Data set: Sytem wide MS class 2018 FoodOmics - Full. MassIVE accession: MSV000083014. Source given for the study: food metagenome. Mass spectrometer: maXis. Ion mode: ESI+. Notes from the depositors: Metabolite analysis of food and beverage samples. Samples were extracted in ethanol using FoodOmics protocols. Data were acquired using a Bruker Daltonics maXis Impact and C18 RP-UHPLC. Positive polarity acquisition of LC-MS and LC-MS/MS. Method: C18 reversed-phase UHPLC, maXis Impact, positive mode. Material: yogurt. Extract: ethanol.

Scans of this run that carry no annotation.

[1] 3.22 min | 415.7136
strong (>30%): 272.1346 315.1784 375.1819 403.1756
medium (5-30%): 84.0460 112.0897 155.0837 183.1233 200.1035 200.1474 201.0873 213.0857 227.1110 255.1063 273.1373 316.1812 376.1910 404.1764

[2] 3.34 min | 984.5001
strong (>30%): 984.4999
medium (5-30%): 157.1000 185.0915 324.1577 411.1890 437.2393 496.2759 524.2732 638.3129 739.3566 820.4170 838.4251 839.4299
weak (<5%): 412.1879 639.3151 721.3535 966.4863 967.4650

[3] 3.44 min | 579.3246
strong (>30%): 244.1292
medium (5-30%): 129.1020 130.0501 147.0767 227.1029 245.1320
weak (<5%): 70.0672 169.1334 306.1090 324.1203 435.1885 452.2143 521.2770 534.2592 537.3030 551.2837 552.2836 569.2945

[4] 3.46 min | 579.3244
strong (>30%): 244.1290
medium (5-30%): 70.0670 129.1037 147.0763 227.1016 245.1324
weak (<5%): 130.0501 133.0602 169.1317 197.1270 226.1176 324.1193 422.2053 521.2684 534.2558 551.2798 552.2988 569.2958

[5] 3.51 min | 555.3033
strong (>30%): 136.0758
medium (5-30%): 119.0502 129.1019 132.1013 137.0800 169.1336 197.1287 240.1347 257.1203 268.1646 299.1388 300.1410 396.2586 399.2644
weak (<5%): 181.0972 203.1399 239.1516 527.3556

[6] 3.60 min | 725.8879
strong (>30%): 136.0758 230.0770 247.1040 299.1389
medium (5-30%): 86.0975 101.0705 129.1035 133.0609 188.0673 213.0520 228.1345 240.1324 248.1065 268.1641 327.1295 360.1864 381.2456 455.1932

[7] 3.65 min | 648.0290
strong (>30%): 147.0770 244.1297
medium (5-30%): 70.0675 129.1018 130.0505 198.1251 216.0973 226.1174 227.1038 233.1294 245.1317 285.1195 303.1287 354.2175 407.2410 425.2541 435.1875 524.3228

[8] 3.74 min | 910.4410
strong (>30%): 328.2243 499.1830 529.1926 856.4130
medium (5-30%): 169.1328 197.1295 329.2258 370.1402 400.1502 418.1639 457.2661 511.1810 530.1971 547.2020 826.3972 857.4080 892.4297 910.4414

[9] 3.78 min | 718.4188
strong (>30%): 244.1294
medium (5-30%): 147.0771 169.1333 185.1653 197.1291 213.1594 226.1186 245.1324 310.2127 354.2137 425.2519 504.2452 514.2822 514.7828 524.3184 525.3232 612.3429 612.8456

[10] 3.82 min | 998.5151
strong (>30%): 355.1611 454.2291 567.3160 624.3347 737.4158 828.4123 829.4113 998.5173
medium (5-30%): 226.1210 497.2718 525.2638 596.3384 625.3387 709.4320 738.4171 811.3760 981.4951 982.4994

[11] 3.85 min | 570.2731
strong (>30%): 169.1335 197.1278 328.2225 338.1353
medium (5-30%): 70.0666 120.0819 166.0872 167.0832 170.1374 195.0777 213.0856 231.1706 237.1215 241.0818 329.2245 339.1389 409.2082 437.2022

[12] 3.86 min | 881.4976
strong (>30%): 244.1284 881.4959
medium (5-30%): 129.1024 147.0768 245.1301 327.1670 398.2407 407.1900 408.2234 426.2375 427.2382 504.2443 511.3221 524.3198 539.3189 540.3235 720.4434 735.4346

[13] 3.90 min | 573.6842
strong (>30%): 86.0975 129.1023 131.1178 226.1548 230.1496 233.1294 242.1500 261.1237 405.7290 554.3688
medium (5-30%): 136.0753 208.0965 225.1225 229.1525 327.2039 406.2272 455.2955 550.3321

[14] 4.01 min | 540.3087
strong (>30%): 200.1393 215.1381
medium (5-30%): 86.0961 141.1037 155.1176 183.1143 183.1476 201.1427 216.1426 228.1329 230.1386 308.1983 309.1992 365.2199 391.2411 409.2439 537.3083 538.3029

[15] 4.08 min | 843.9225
strong (>30%): 129.1025 187.1081 229.0945 233.1267 246.1185 261.1231 357.1514 424.1868 504.2207 623.3188
medium (5-30%): 212.0675 315.2022 340.1235 459.1971 495.2264 505.2243 617.3058 809.4174

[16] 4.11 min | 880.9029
strong (>30%): 235.0931 331.1250 349.1349 534.2204 605.2497 622.2307 718.3422 719.3427 832.3651
medium (5-30%): 212.1043 217.0834 332.1076 355.1989 422.2460 606.2578 690.3465 700.3306 833.3692

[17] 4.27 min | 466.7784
strong (>30%): 86.0979 136.0764 183.1493 211.1449 339.2038 452.2892
medium (5-30%): 101.0726 184.1535 212.1475 228.1692 242.1516 264.1342 292.1302 306.2194 324.2296 340.2079 341.2567 453.2922

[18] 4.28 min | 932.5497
strong (>30%): 714.4194 932.5511
medium (5-30%): 183.1485 211.1450 324.2300 339.2043 391.1979 452.2894 502.2679 504.2800 587.3579 601.3383 615.3533 616.3495 686.4262 715.4246 827.5062 828.5060

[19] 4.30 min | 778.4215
strong (>30%): 136.0762 181.0983 292.1303 421.1742
medium (5-30%): 137.0791 169.1347 197.1295 244.1300 258.1107 264.1362 275.1030 293.1312 568.3389 568.8384 632.8680 730.3787 769.4354 778.4246

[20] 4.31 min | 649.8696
strong (>30%): 136.0768
medium (5-30%): 101.0745 137.0804 183.1513 211.1445 231.1700 235.1450 314.6708 339.2057 340.2066 411.2300 435.2490 444.2457 483.2684 502.2700 513.2734 531.2845 532.2866

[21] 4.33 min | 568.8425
strong (>30%): 136.0766 339.2045 405.2516
medium (5-30%): 84.0826 101.0725 129.1035 183.1504 197.1652 211.1449 235.1459 264.1356 340.2078 372.2275 377.2551 387.2416 406.2561 502.2780 502.3012

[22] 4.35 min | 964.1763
strong (>30%): 129.1034 136.0766 187.1087 233.1296 261.1249 299.1398 315.2039 357.1523 424.1889 495.2279 535.2750 623.3226 780.9131 781.4156 809.4210 854.4495 854.9518 883.4399

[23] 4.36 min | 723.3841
strong (>30%): 120.0818 129.1032 133.0613 136.0767 233.1287 261.1237 299.1405 405.2501
medium (5-30%): 70.0669 84.0832 86.0983 187.1080 327.1371 339.2041 405.2174 424.1885 495.2256 623.3192

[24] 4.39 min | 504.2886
strong (>30%): 136.0766 230.1403 309.1834
medium (5-30%): 132.1017 137.0799 194.1170 211.1460 212.1311 248.1516 291.1715 319.1645 337.1824 339.2045 355.1875 402.2396 432.2523 450.2682 467.2901

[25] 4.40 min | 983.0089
strong (>30%): 120.0828 129.1035 136.0767 187.1095 233.1302 261.1242 268.1656 315.2047 405.2169 424.1870 495.2255 535.2726 623.3224 809.4235 867.1140 867.4468 883.4393 916.1431

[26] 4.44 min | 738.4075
strong (>30%): 86.0983 231.1713 263.1407 395.2083 395.7102 410.2124 443.7343 458.7383 500.2795 500.7757 515.2829 515.7820 571.8231 615.3579 615.8603 630.3652 630.8663 631.3676

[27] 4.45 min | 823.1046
strong (>30%): 230.1150 337.2221
medium (5-30%): 133.0613 155.0815 183.1486 213.0890 217.1352 231.1156 245.1300 252.1382 263.1417 338.2279 365.2206 494.2773 594.3292 609.3458 683.8652 733.3984

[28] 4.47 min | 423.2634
strong (>30%): 136.0772 183.1508 211.1453 339.2045
medium (5-30%): 72.0827 86.0982 101.0719 132.1033 184.1541 212.1479 228.1722 242.1515 247.1090 264.1352 306.2184 324.2299 340.2082 341.2556

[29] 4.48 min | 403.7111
strong (>30%): 120.0820 141.1028
medium (5-30%): 70.0675 86.0983 103.0565 121.0862 155.1198 166.0868 169.0986 199.1092 200.1404 217.1362 227.1044 245.1317 253.1676 259.1576 298.1571 305.1625

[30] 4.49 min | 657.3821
strong (>30%): 86.0983 183.1512 211.1462 231.1719 381.2112 395.2093 395.7117 396.2133 404.7304 410.2139 419.2191 419.7204 443.7359 458.7411 467.7461 500.2783 515.2841 524.2899

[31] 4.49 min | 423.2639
strong (>30%): 86.0985 136.0768 183.1514 211.1457 339.2055
medium (5-30%): 70.0668 91.0554 101.0727 126.0564 132.1019 137.0781 184.1532 212.1472 228.1734 242.1558 306.2202 324.2294 340.2055

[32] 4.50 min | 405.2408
strong (>30%): 120.0820 141.1038 253.1671
medium (5-30%): 86.0991 121.0845 155.1199 166.0882 169.0983 183.1357 200.1416 217.1362 227.1048 245.1275 259.1599 270.1930 298.1579 305.1634 322.1870

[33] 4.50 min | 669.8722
strong (>30%): 86.0994 143.1180 226.1201 244.0961 355.1631 357.1765 358.1384 454.2350 473.2791 567.3111 587.3426 608.3449 650.3600
medium (5-30%): 200.1394 228.1375 245.1898 525.2723 587.8456

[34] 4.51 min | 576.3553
strong (>30%): 183.1509 231.1724 342.2060 390.7329 391.2344 404.7304 405.2324
medium (5-30%): 70.0677 86.0984 155.0828 211.1460 342.7079 356.2031 410.2544 447.2756 447.7768 461.2729 467.2767

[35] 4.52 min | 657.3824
strong (>30%): 86.0982 183.1512 211.1462 231.1719 381.2127 395.2107 395.7110 405.2237 410.2159 419.2211 419.7200 443.7347 458.7431 467.7452 468.2469 500.2776 515.2826 630.3666

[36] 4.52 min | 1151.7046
strong (>30%): 1151.7041
weak (<5%): 342.1848 410.2532 411.2570 682.3980 1134.6840

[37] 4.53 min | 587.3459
strong (>30%): 587.3452
medium (5-30%): 127.0871 155.0836 344.6838 458.2687 458.7650 481.2696 537.8110 538.3140 538.8116
weak (<5%): 70.0668 86.0976 231.1708 410.2550 481.7703 514.8110 515.3122 528.8038

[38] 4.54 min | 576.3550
strong (>30%): 86.0986 155.0829 183.1506 231.1722 342.2047 390.7326 391.2342 404.7303 405.2314
medium (5-30%): 70.0677 211.1458 331.1959 342.7068 356.2034 410.2545 447.2757 461.2727 467.2769

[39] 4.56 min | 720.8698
strong (>30%): 187.1094 233.1304 261.1256 424.1895
medium (5-30%): 86.0985 129.1036 136.0766 200.1416 234.1339 262.1280 315.2040 372.1942 405.2167 425.1925 495.2289 535.2759 623.3232 624.3254

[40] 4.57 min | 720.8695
strong (>30%): 187.1100 233.1302 261.1248 424.1895
medium (5-30%): 70.0673 86.0986 129.1029 136.0769 234.1336 262.1293 315.2036 405.2182 405.7166 425.1930 495.2280 535.2769 623.3256 624.3279

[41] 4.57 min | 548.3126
strong (>30%): 136.0766 183.1507 249.1628 339.2062 502.2729
medium (5-30%): 86.0979 101.0724 137.0789 211.1454 219.1362 228.1740 264.1372 277.1550 292.1283 340.2091 374.2144 474.2787 475.2767

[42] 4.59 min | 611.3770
strong (>30%): 86.0988 183.1507 231.1729 377.2268 377.7281 391.2248 391.7258 439.7520 440.2523 496.2951 537.3190
medium (5-30%): 70.0675 211.1458 269.1633 303.6897 317.6907 430.7471 496.7964

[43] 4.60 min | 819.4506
strong (>30%): 339.2054 470.2475 541.2838 819.4510
medium (5-30%): 183.1503 200.1044 201.1059 229.1006 324.1759 342.1870 347.1744 410.2421 471.2480 478.2692 513.2932 542.2879 557.3143 688.3562

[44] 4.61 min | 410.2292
strong (>30%): 120.0823 183.1505
medium (5-30%): 86.0984 103.0554 104.0544 121.0864 130.0677 132.1046 200.1075 201.1076 211.1481 228.1708 229.1041 324.1786 339.2055 340.2088 342.1862 359.2136

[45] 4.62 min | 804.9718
strong (>30%): 159.0934 298.1211 315.1480 355.7055 412.2461 625.8597 689.8892 690.3912 710.3990 739.4245 739.9249
medium (5-30%): 86.0981 101.0722 130.0670 231.1711 242.1517 412.7489 532.8192

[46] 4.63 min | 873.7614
strong (>30%): 183.1507 188.0719 205.0992 211.1468 415.2373 416.2406 605.2593 718.3478
medium (5-30%): 70.0671 146.0607 159.0941 212.1058 318.1850 465.2271 534.2230 690.3554 700.3324 719.3507

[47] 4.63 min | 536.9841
strong (>30%): 86.0984 130.0675 159.0925 242.1550
medium (5-30%): 84.0470 101.0724 132.0825 143.1196 160.0980 231.1695 298.1201 300.1888 315.1497 327.2174 355.7031 386.2563 412.2479 414.2464

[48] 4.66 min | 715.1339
strong (>30%): 183.1514 217.1198 314.1734
medium (5-30%): 70.0682 110.0729 211.1462 251.1522 296.1641 315.1777 336.1590 354.1660 363.1804 473.2200 474.2164 491.2317 556.2928 586.3032 604.3145

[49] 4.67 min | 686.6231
strong (>30%): 110.0725 183.1514 217.1193 234.1255 314.1723 472.2613
medium (5-30%): 70.0686 86.0977 120.0826 211.1452 235.1270 251.1534 296.1642 329.1660 359.1723 377.1848 442.2508 490.2696

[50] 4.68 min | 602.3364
strong (>30%): 120.0818 293.1638 371.1909 403.1803 406.7123
medium (5-30%): 86.0995 101.0735 130.0504 147.0776 188.0979 233.1670 245.1896 272.1355 307.1574 371.6949 404.1792 407.2133 585.3221

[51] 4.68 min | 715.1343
strong (>30%): 110.0724 183.1508 211.1467 217.1203 314.1740
medium (5-30%): 86.0990 218.1234 235.1210 251.1529 315.1780 326.1706 336.1581 363.1782 443.2084 473.2189 491.2316 586.3033 604.3180

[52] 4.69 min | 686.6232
strong (>30%): 183.1500 211.1452 217.1203 245.1310 314.1751
medium (5-30%): 70.0666 86.0979 110.0738 159.0922 234.1267 324.2289 359.1790 363.1729 377.1907 441.3139 442.2489 455.2703 490.2689

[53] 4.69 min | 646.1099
strong (>30%): 211.1452 217.1201 251.1527 314.1745 364.2390
medium (5-30%): 70.0685 110.0729 166.0626 183.1498 223.1573 234.1257 252.1565 266.1280 296.1637 365.2366 376.2029 574.3766 644.0134

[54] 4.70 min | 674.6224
strong (>30%): 110.0736 183.1512 217.1204 314.1740 365.1972 478.2820
medium (5-30%): 70.0675 200.1415 211.1450 223.1591 235.1207 251.1524 266.1267 347.1855 366.1964 393.2413 479.2852 575.3373

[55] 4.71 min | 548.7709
strong (>30%): 120.0823 339.2059
medium (5-30%): 101.0716 121.0860 183.1514 191.1204 211.1471 228.1725 279.1730 297.0936 325.0873 327.1039 337.0887 345.1150 355.0999 363.1255 373.1090 410.2430

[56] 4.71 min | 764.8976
strong (>30%): 86.0983 120.0817 182.0830 216.1238 227.1770 295.1677 443.2147 452.2193 469.7309 478.7343 479.2375 487.7383 736.4425
medium (5-30%): 136.0774 231.1734 263.1778 425.2066 434.2151

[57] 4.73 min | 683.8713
strong (>30%): 86.0987 120.0824 182.0842 295.1681 371.1941 371.6962 403.1807 406.7128 407.2144 613.3195
medium (5-30%): 101.0732 136.0778 199.1827 231.1730 293.1675 307.1631 480.2492 614.3261

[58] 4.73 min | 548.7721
strong (>30%): 120.0828 355.0999
medium (5-30%): 86.0992 101.0739 121.0858 183.1516 211.1463 228.1732 278.1311 279.1749 297.0940 325.0897 327.1020 337.0892 339.2066 345.1165 373.1112 410.2464

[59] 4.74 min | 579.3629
strong (>30%): 130.0517 147.0781 365.1982 478.2838
medium (5-30%): 86.0987 110.0731 183.1512 211.1467 223.1590 251.1548 260.1632 347.1871 366.2005 393.2443 450.2861 479.2852 489.2841 575.3374

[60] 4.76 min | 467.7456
strong (>30%): 120.0828 171.0791 183.1517 219.0825 339.2074
medium (5-30%): 70.0679 86.0988 101.0732 121.0859 132.1038 172.1103 200.1060 211.1474 228.1738 247.0775 340.2107 344.1321 410.2457

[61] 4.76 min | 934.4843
strong (>30%): 339.2072 344.1322 410.2453 478.2716 656.3159 688.4129 934.4833
medium (5-30%): 183.1519 211.1474 247.0777 340.2102 457.2185 557.3138 585.2793 657.3199 689.4147 803.3859 913.5267

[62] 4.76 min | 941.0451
strong (>30%): 231.1737 308.1286 336.1234 338.1393 348.1241 366.1353 384.1457 441.3133 730.9634 898.5233 899.0212 913.5281 914.0287 914.5290 931.5384 932.0383 932.5399 941.0447

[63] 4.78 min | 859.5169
strong (>30%): 169.1364 197.1316 230.1172 258.1126 437.2109 441.3139 615.8815 730.9639 731.4650 850.5114 851.0127 859.5172
medium (5-30%): 231.1738 240.1011 338.1401 616.3819 731.9671 851.5129

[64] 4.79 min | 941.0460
strong (>30%): 231.1738 308.1282 331.0973 336.1247 338.1402 348.1251 366.1353 384.1461 441.3138 730.9645 898.5248 913.5295 914.0286 914.5317 931.5375 932.0399 932.5421 941.0446

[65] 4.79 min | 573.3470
strong (>30%): 86.0990 169.1362 197.1319 212.1065 230.1169 231.1732 240.1022 258.1121
medium (5-30%): 129.0679 167.0841 183.1521 195.0789 213.0913 241.0862 338.1402 409.2149 437.2125 510.8102

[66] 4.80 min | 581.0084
strong (>30%): 167.0828 169.1369 195.0797 197.1317 212.1065 230.1178 240.1016
medium (5-30%): 70.0680 84.0461 86.0999 129.0672 183.1520 213.0899 231.1728 258.1092 338.1408 574.6723 575.0023

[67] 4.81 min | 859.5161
strong (>30%): 169.1364 197.1314 212.1059 230.1170 231.1736 240.1010 258.1122 338.1398 437.2108 441.3140 615.8806 616.3802 730.9631 731.4643 850.5107 851.0112 851.5137 859.5163

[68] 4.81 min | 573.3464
strong (>30%): 70.0686 86.0988 169.1364 197.1317 212.1062 213.0900 230.1164 231.1740 240.1018 258.1129
medium (5-30%): 118.0886 129.0680 167.0846 183.1528 195.0793 338.1403 510.8111 511.3157

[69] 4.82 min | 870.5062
strong (>30%): 870.5081
medium (5-30%): 70.0676 136.0773 169.1391 183.1536 197.1370 215.1442 217.1319 231.1702 245.1316 340.1671 341.1789 741.9604 820.9813 861.5021
weak (<5%): 120.0812 342.1821 862.0079

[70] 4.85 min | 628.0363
strong (>30%): 136.0778 181.1000 292.1338 421.1778
medium (5-30%): 70.0686 86.0988 118.0867 137.0803 169.1367 183.1523 197.1310 231.1739 258.1119 264.1386 275.1059 293.1370 404.1520 422.1819

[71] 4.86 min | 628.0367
strong (>30%): 136.0778 181.1004 231.1737 292.1337
medium (5-30%): 70.0680 86.0992 120.0818 137.0815 169.1354 183.1522 197.1318 258.1115 264.1380 275.1073 293.1376 421.1794 422.1860 617.3047

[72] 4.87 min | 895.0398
strong (>30%): 154.0889 169.1378 171.1155 197.1322 227.1058 300.1608 328.1558 341.1886 475.2313 583.3328 725.4304 895.0386
medium (5-30%): 296.2007 326.1774 584.3328 626.3586 707.4208 726.4339

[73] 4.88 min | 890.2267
strong (>30%): 244.1333 341.1874
medium (5-30%): 120.0827 197.1302 227.1070 230.1174 296.1996 300.1610 326.1763 328.1572 331.1688 342.1897 475.2295 583.3329 626.3593 707.4211 725.4337 726.4380

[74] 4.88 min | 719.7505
strong (>30%): 86.0993 183.1524 230.1425 231.1741 327.1757 355.1692 357.1865 367.1705 375.1981 385.1827 483.2318 513.2411 612.2758 642.2889 711.4025
medium (5-30%): 194.1204 211.1477 339.1759
